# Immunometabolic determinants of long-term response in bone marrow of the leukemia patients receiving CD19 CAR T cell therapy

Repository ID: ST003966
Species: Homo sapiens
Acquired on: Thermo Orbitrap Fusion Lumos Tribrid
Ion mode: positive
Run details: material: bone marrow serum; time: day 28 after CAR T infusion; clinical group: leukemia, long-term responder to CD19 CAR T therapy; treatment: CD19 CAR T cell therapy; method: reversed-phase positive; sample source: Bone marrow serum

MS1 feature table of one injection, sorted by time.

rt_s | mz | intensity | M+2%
452 | 715.7201 | 1.5e6 | -
452 | 1105.5921 | 1.5e6 | -
452 | 920.3532 | 1.2e6 | -
452 | 603.9636 | 1.1e6 | -
453 | 1346.4996 | 5.5e6 | -
453 | 1047.3906 | 5.4e6 | -
453 | 1347.2162 | 5.3e6 | -
453 | 1178.0633 | 4.9e6 | -
453 | 178.2898 | 4.5e6 | -
453 | 1346.3562 | 4.2e6 | -
453 | 1096.2860 | 2.3e6 | -
453 | 943.0548 | 1.9e6 | -
453 | 576.3953 | 1.9e6 | -
453 | 943.2553 | 1.7e6 | -
453 | 1096.5358 | 1.6e6 | -
453 | 1096.4100 | 1.1e6 | -
453 | 942.9531 | 2.7e6 | -
453 | 943.1530 | 1.9e6 | -
453 | 942.8539 | 1.6e6 | -
453 | 1235.4566 | 9.3e5 | -
453 | 1205.9483 | 9.2e5 | -
453 | 1252.8992 | 8.5e5 | -
454 | 1388.7999 | 5.2e6 | -
454 | 972.2630 | 4.2e6 | -
454 | 1387.9408 | 4.2e6 | -
454 | 1079.7364 | 3.7e6 | -
454 | 1214.4497 | 3.6e6 | -
454 | 1080.6260 | 3.3e6 | -
454 | 971.9622 | 3.1e6 | -
454 | 972.0635 | 2.7e6 | -
454 | 972.3637 | 2.5e6 | -
454 | 972.1627 | 2.1e6 | -
454 | 1219.9506 | 1.9e6 | -
454 | 1079.6220 | 1.9e6 | -
454 | 1220.1980 | 1.5e6 | -
454 | 1220.0751 | 1.6e6 | -
454 | 972.4656 | 1.2e6 | -
454 | 1235.0848 | 1.1e6 | -
455 | 620.4215 | 1.7e6 | -
455 | 169.9773 | 1.2e6 | -
455 | 464.1914 | 1.7e6 | -
457 | 414.3062 | 1.2e6 | -
458 | 664.4478 | 1.3e6 | -
458 | 310.1000 | 1.1e6 | -
458 | 123.0804 | 1.0e6 | -
460 | 708.4735 | 9.5e5 | -
461 | 458.3324 | 2.1e6 | -
461 | 278.1387 | 8.1e5 | -
462 | 502.3585 | 2.6e6 | -
463 | 1220.5991 | 9.9e5 | -
464 | 877.3682 | 1.6e6 | -
464 | 318.1913 | 1.1e6 | -
465 | 546.3849 | 2.7e6 | -
465 | 1135.6887 | 9.7e5 | -
466 | 1486.7396 | 3.7e6 | -
466 | 1486.2380 | 2.5e6 | -
466 | 1280.6343 | 1.1e6 | -
466 | 1297.4990 | 9.4e5 | -
466 | 1280.2032 | 8.2e5 | -
466 | 1273.9202 | 4.9e6 | -
466 | 1114.8063 | 4.6e6 | -
466 | 1486.4053 | 2.9e6 | -
466 | 1487.0735 | 2.6e6 | -
466 | 590.4114 | 2.5e6 | -
466 | 1280.3468 | 1.4e6 | -
466 | 1273.7789 | 1.2e6 | -
466 | 1114.6820 | 1.1e6 | -
466 | 1122.1728 | 1.0e6 | -
466 | 1279.9153 | 1.0e6 | -
466 | 1268.2070 | 9.8e5 | -
466 | 1281.7674 | 9.6e5 | -
466 | 141.6100 | 9.1e5 | -
466 | 1121.9212 | 8.5e5 | -
468 | 363.2168 | 5.0e6 | -
468 | 323.1467 | 9.2e5 | -
468 | 1173.0145 | 2.2e6 | -
468 | 1172.8703 | 2.1e6 | -
468 | 1368.3720 | 1.5e6 | -
468 | 111.0202 | 1.5e6 | -
468 | 269.1568 | 1.1e6 | -
468 | 139.9879 | 1.0e6 | -
468 | 1368.0956 | 8.9e5 | -
469 | 246.2429 | 4.8e6 | -
469 | 634.4376 | 2.9e6 | -
469 | 1172.7260 | 2.1e6 | -
469 | 1026.3886 | 1.8e6 | -
469 | 1368.5200 | 1.8e6 | -
469 | 1172.5855 | 1.7e6 | -
469 | 1173.3029 | 1.6e6 | -
469 | 255.1775 | 9.9e5 | -
469 | 1026.7627 | 9.2e5 | -
469 | 257.1932 | 8.8e5 | -
470 | 1104.3137 | 3.6e6 | -
470 | 1104.5631 | 3.4e6 | -
470 | 1104.1866 | 3.1e6 | -
470 | 981.8356 | 2.8e6 | -
470 | 1079.3030 | 2.8e6 | -
470 | 1079.5523 | 2.2e6 | -
470 | 981.9473 | 2.1e6 | -
470 | 678.4639 | 1.9e6 | -
471 | 986.3912 | 3.1e6 | -
472 | 985.8329 | 4.9e6 | -
472 | 1109.6890 | 4.4e6 | -
472 | 985.9447 | 4.1e6 | -
472 | 1267.7865 | 4.0e6 | -
472 | 1105.0610 | 3.1e6 | -
472 | 1268.0732 | 2.2e6 | -
472 | 1267.6425 | 5.1e6 | -
472 | 1267.3536 | 3.8e6 | -
472 | 981.5044 | 3.2e6 | -
472 | 1282.7911 | 3.0e6 | -
472 | 981.6131 | 2.9e6 | -
472 | 1282.9338 | 2.7e6 | -
472 | 953.5786 | 2.5e6 | -
473 | 984.3901 | 5.5e6 | -
473 | 997.7285 | 4.8e6 | -
473 | 1108.8060 | 3.9e6 | -
473 | 1267.4977 | 3.8e6 | -
473 | 997.8398 | 3.2e6 | -
473 | 1093.1755 | 2.9e6 | -
473 | 997.6174 | 2.6e6 | -
473 | 981.7249 | 2.4e6 | -
473 | 998.1725 | 2.3e6 | -
473 | 1469.9121 | 1.9e6 | -
473 | 984.1673 | 5.9e6 | -
473 | 1100.0543 | 5.9e6 | -
473 | 1106.8105 | 4.5e6 | -
473 | 1100.4334 | 4.4e6 | -
473 | 984.5018 | 4.4e6 | -
473 | 986.6115 | 4.1e6 | -
473 | 1093.3056 | 4.1e6 | -
473 | 1103.8122 | 4.1e6 | -
473 | 122.4649 | 3.9e6 | -
473 | 1100.1870 | 3.7e6 | -
473 | 262.2377 | 3.6e6 | -
473 | 1103.9378 | 3.5e6 | -
473 | 1265.4974 | 3.4e6 | -
473 | 1108.6744 | 3.4e6 | -
473 | 1100.3096 | 3.0e6 | -
473 | 1265.2116 | 2.9e6 | -
473 | 1282.5051 | 2.5e6 | -
473 | 1107.9354 | 2.4e6 | -
474 | 1104.0623 | 4.8e6 | -
474 | 984.2795 | 4.6e6 | -
474 | 965.2708 | 4.4e6 | -
474 | 1240.7739 | 4.1e6 | -
474 | 1468.7442 | 3.8e6 | -
474 | 1125.3191 | 2.2e6 | -
474 | 1091.3071 | 1.9e6 | -
474 | 1118.8156 | 1.6e6 | -
475 | 994.0613 | 2.8e6 | -
475 | 1118.0670 | 2.7e6 | -
475 | 1117.9374 | 2.1e6 | -
477 | 962.6111 | 1.3e6 | -
477 | 126.1364 | 9.7e5 | -
477 | 1082.9368 | 4.3e6 | -
477 | 1237.4968 | 3.3e6 | -
477 | 1082.8116 | 2.5e6 | -
477 | 1237.7834 | 2.2e6 | -
477 | 1083.4374 | 2.1e6 | -
477 | 1237.3527 | 2.1e6 | -
477 | 1237.9276 | 1.7e6 | -
477 | 1237.2091 | 1.6e6 | -
477 | 1238.0695 | 1.6e6 | -
477 | 162.9981 | 1.4e6 | -
477 | 1254.4912 | 1.1e6 | -
478 | 1237.6402 | 3.2e6 | -
478 | 1082.6840 | 1.9e6 | -
478 | 1253.7751 | 1.9e6 | -
478 | 1254.0601 | 1.7e6 | -
478 | 516.3742 | 1.7e6 | -
478 | 190.9931 | 1.6e6 | -
478 | 962.8340 | 1.6e6 | -
478 | 1254.2048 | 1.5e6 | -
478 | 1253.9164 | 1.4e6 | -
478 | 139.9821 | 1.4e6 | -
478 | 472.3480 | 1.2e6 | -
479 | 1082.5594 | 1.5e6 | -
479 | 123.0804 | 1.1e6 | -
479 | 158.0028 | 1.1e6 | -
479 | 1105.4368 | 8.1e5 | -
479 | 195.1227 | 1.1e6 | -
479 | 125.9862 | 9.1e5 | -
480 | 560.4002 | 2.3e6 | -
480 | 111.0202 | 2.0e6 | -
481 | 169.9773 | 1.3e6 | -
481 | 604.4268 | 2.4e6 | -
481 | 648.4532 | 2.2e6 | -
481 | 113.9636 | 1.4e6 | -
481 | 139.9879 | 1.1e6 | -
481 | 112.0179 | 8.2e5 | -
483 | 1097.2515 | 5.1e6 | -
483 | 1160.9969 | 3.3e6 | -
484 | 1253.8575 | 5.8e6 | -
484 | 966.1635 | 5.4e6 | -
484 | 1328.2238 | 5.2e6 | -
484 | 1086.3106 | 5.1e6 | -
484 | 1337.5297 | 5.0e6 | -
484 | 1438.7404 | 5.0e6 | -
484 | 1160.4659 | 4.9e6 | -
484 | 1018.1716 | 4.7e6 | -
484 | 915.8429 | 4.5e6 | -
484 | 1032.7049 | 4.3e6 | -
484 | 1161.7945 | 4.2e6 | -
484 | 975.5019 | 4.0e6 | -
484 | 1327.9914 | 3.9e6 | -
484 | 1327.9122 | 3.7e6 | -
484 | 1088.4357 | 3.5e6 | -
484 | 1025.5883 | 3.4e6 | -
484 | 1449.8299 | 3.4e6 | -
484 | 1160.7321 | 3.3e6 | -
484 | 1245.4260 | 3.3e6 | -
484 | 1170.6714 | 3.3e6 | -
484 | 1160.9284 | 3.0e6 | -
484 | 975.3351 | 3.0e6 | -
484 | 1097.3742 | 2.9e6 | -
484 | 1089.3723 | 2.5e6 | -
484 | 1161.0618 | 2.1e6 | -
484 | 1086.1844 | 1.9e6 | -
484 | 692.4794 | 1.8e6 | -
484 | 1438.5730 | 5.7e6 | -
484 | 1170.6004 | 5.7e6 | -
484 | 1159.1928 | 5.7e6 | -
484 | 1162.3311 | 5.6e6 | -
484 | 1338.1510 | 5.6e6 | -
484 | 1241.9936 | 5.2e6 | -
484 | 1150.7246 | 5.2e6 | -
484 | 1025.8238 | 5.0e6 | -
484 | 1079.4950 | 5.0e6 | -
484 | 1232.8462 | 4.9e6 | -
484 | 1023.7636 | 4.9e6 | -
484 | 1327.6811 | 4.9e6 | -
484 | 966.2190 | 4.7e6 | -
484 | 915.5777 | 4.4e6 | -
484 | 1232.9226 | 4.3e6 | -
484 | 1023.7060 | 4.3e6 | -
484 | 1245.3559 | 4.3e6 | -
484 | 1015.5228 | 4.0e6 | -
484 | 1032.8832 | 4.0e6 | -
484 | 1242.8550 | 3.9e6 | -
484 | 1089.8090 | 3.8e6 | -
484 | 1244.9965 | 3.8e6 | -
484 | 1079.6215 | 3.7e6 | -
484 | 1327.7614 | 3.6e6 | -
484 | 1016.1146 | 3.4e6 | -
484 | 1023.8276 | 3.2e6 | -
484 | 1020.7054 | 3.1e6 | -
484 | 1151.5973 | 3.1e6 | -
484 | 1241.8514 | 3.1e6 | -
484 | 915.7366 | 3.0e6 | -
484 | 1088.4918 | 2.2e6 | -
485 | 1170.3323 | 5.6e6 | -
485 | 915.6839 | 5.1e6 | -
485 | 1327.8393 | 5.0e6 | -
485 | 1015.9956 | 5.0e6 | -
485 | 1089.6229 | 4.9e6 | -
485 | 1150.7919 | 4.4e6 | -
485 | 959.5507 | 4.2e6 | -
485 | 1078.8704 | 4.1e6 | -
485 | 1162.1294 | 4.1e6 | -
485 | 1087.7500 | 3.7e6 | 103
485 | 1097.5640 | 3.5e6 | -
485 | 1097.4391 | 3.4e6 | -
485 | 1016.0544 | 3.3e6 | -
485 | 1153.7925 | 2.8e6 | -
485 | 1161.8641 | 2.6e6 | -
485 | 1254.0749 | 2.5e6 | -
485 | 1084.1828 | 2.4e6 | -
485 | 1233.1359 | 5.9e6 | -
485 | 1338.2269 | 4.6e6 | -
485 | 1089.9384 | 4.1e6 | -
485 | 1170.4640 | 3.9e6 | -
485 | 1160.1320 | 3.8e6 | -
485 | 1438.6545 | 3.8e6 | -
485 | 959.1616 | 2.8e6 | -
485 | 1245.1377 | 2.7e6 | -
485 | 1085.9999 | 2.6e6 | -
485 | 1338.3832 | 2.5e6 | -
486 | 1089.9987 | 3.8e6 | -
486 | 1438.8238 | 2.9e6 | -
486 | 915.8952 | 2.4e6 | -
486 | 1462.9127 | 1.7e6 | -
488 | 1088.6880 | 2.1e6 | -
488 | 139.9822 | 8.7e5 | -
488 | 1101.9373 | 1.2e6 | -
489 | 1089.3106 | 9.8e5 | -
489 | 1162.7298 | 1.2e6 | -
490 | 139.0753 | 3.5e6 | -
490 | 145.0352 | 8.5e5 | -
491 | 1337.4539 | 1.4e6 | -
492 | 244.1908 | 4.4e6 | -
492 | 966.4432 | 1.7e6 | -
492 | 334.1862 | 1.1e6 | -
492 | 266.1727 | 2.0e6 | -
494 | 1170.3982 | 8.9e5 | -
495 | 315.1342 | 4.3e6 | -
495 | 574.4161 | 1.4e6 | -
496 | 618.4423 | 2.0e6 | -
496 | 214.2529 | 1.2e6 | -
497 | 662.4687 | 2.0e6 | -
497 | 186.9563 | 2.0e6 | -
497 | 414.3006 | 1.7e6 | -
497 | 627.3565 | 1.4e6 | -
497 | 838.5725 | 8.7e5 | -
497 | 750.5204 | 2.4e6 | -
497 | 706.4945 | 2.0e6 | -
497 | 794.5470 | 1.6e6 | -
497 | 1023.0560 | 1.2e6 | -
498 | 286.9584 | 2.1e6 | -
498 | 284.9613 | 1.8e6 | -
498 | 214.1801 | 1.7e6 | -
498 | 544.3380 | 1.6e6 | -
498 | 428.3035 | 1.1e6 | -
498 | 966.3855 | 9.8e5 | -
498 | 412.2848 | 3.4e6 | -
498 | 466.3161 | 2.5e6 | -
498 | 430.2953 | 2.3e6 | -
498 | 200.2373 | 1.8e6 | -
498 | 516.3560 | 1.4e6 | -
498 | 494.3429 | 1.4e6 | -
499 | 342.2638 | 3.0e6 | -
499 | 472.3297 | 1.4e6 | -
499 | 648.3351 | 1.3e6 | -
499 | 538.3690 | 1.1e6 | -
500 | 432.3109 | 4.7e6 | -
500 | 626.3534 | 3.6e6 | -
500 | 450.3189 | 2.4e6 | -
500 | 643.3798 | 2.2e6 | -
500 | 230.2480 | 3.7e6 | -
501 | 560.3821 | 1.0e6 | -
501 | 582.3954 | 8.4e5 | -
502 | 223.0967 | 4.7e6 | -
502 | 359.1696 | 2.1e6 | -
502 | 290.2694 | 4.4e6 | -
502 | 1087.1837 | 2.4e6 | -
502 | 1233.2776 | 9.2e5 | -
502 | 1151.2558 | 8.5e5 | -
503 | 308.1359 | 5.4e6 | -
503 | 342.2640 | 2.1e6 | -
503 | 178.2874 | 1.2e6 | -
503 | 381.3152 | 8.8e5 | -
503 | 302.1965 | 8.2e5 | -
504 | 1242.0641 | 9.7e5 | -
504 | 646.4164 | 9.2e5 | -
504 | 386.2901 | 1.0e6 | -
504 | 1338.0710 | 9.4e5 | -
505 | 315.1342 | 5.1e6 | -
505 | 302.2151 | 4.4e6 | -
505 | 518.3218 | 1.6e6 | -
505 | 428.3218 | 1.5e6 | -
505 | 384.2956 | 1.4e6 | -
505 | 516.3742 | 1.0e6 | -
506 | 472.3480 | 1.3e6 | -
506 | 1086.9948 | 9.7e5 | -
506 | 125.9862 | 9.4e5 | -
506 | 359.1697 | 2.7e6 | -
506 | 429.1733 | 2.1e6 | -
506 | 128.9507 | 1.1e6 | -
506 | 137.9874 | 8.8e5 | -
508 | 169.9773 | 1.3e6 | -
509 | 479.3375 | 1.8e6 | -
509 | 567.3901 | 1.7e6 | -
509 | 545.3770 | 1.4e6 | -
509 | 214.2529 | 1.3e6 | -
509 | 435.3114 | 1.0e6 | -
509 | 295.1702 | 9.8e5 | -
509 | 852.5880 | 8.2e5 | -
509 | 501.3508 | 1.8e6 | -
509 | 457.3247 | 1.5e6 | -
509 | 589.4032 | 1.3e6 | -
509 | 808.5637 | 1.3e6 | -
509 | 633.4292 | 9.1e5 | -
509 | 611.4160 | 8.8e5 | -
509 | 523.8657 | 8.5e5 | -
510 | 368.2794 | 3.7e6 | -
510 | 601.2652 | 1.3e6 | -
510 | 178.2903 | 9.2e5 | -
510 | 583.7568 | 3.8e6 | -
510 | 605.2371 | 9.9e5 | -
511 | 356.2796 | 1.9e6 | -
511 | 764.5361 | 1.9e6 | -
511 | 720.5102 | 1.6e6 | -
511 | 676.4838 | 1.3e6 | -
511 | 1023.4140 | 8.3e5 | -
512 | 632.4580 | 9.5e5 | -
513 | 458.3478 | 1.6e6 | -
515 | 278.1386 | 8.8e5 | -
516 | 448.3058 | 2.0e6 | -
518 | 662.4501 | 9.8e5 | -
518 | 552.3849 | 2.1e6 | -
518 | 596.4112 | 1.5e6 | -
518 | 574.3975 | 1.5e6 | -
518 | 640.4372 | 1.4e6 | -
518 | 618.4236 | 1.2e6 | -
519 | 250.1778 | 3.2e6 | -
519 | 530.3712 | 1.7e6 | -
519 | 416.3162 | 1.2e6 | -
519 | 211.1692 | 8.2e5 | -
520 | 610.3584 | 8.1e5 | -
520 | 279.0934 | 1.9e6 | -
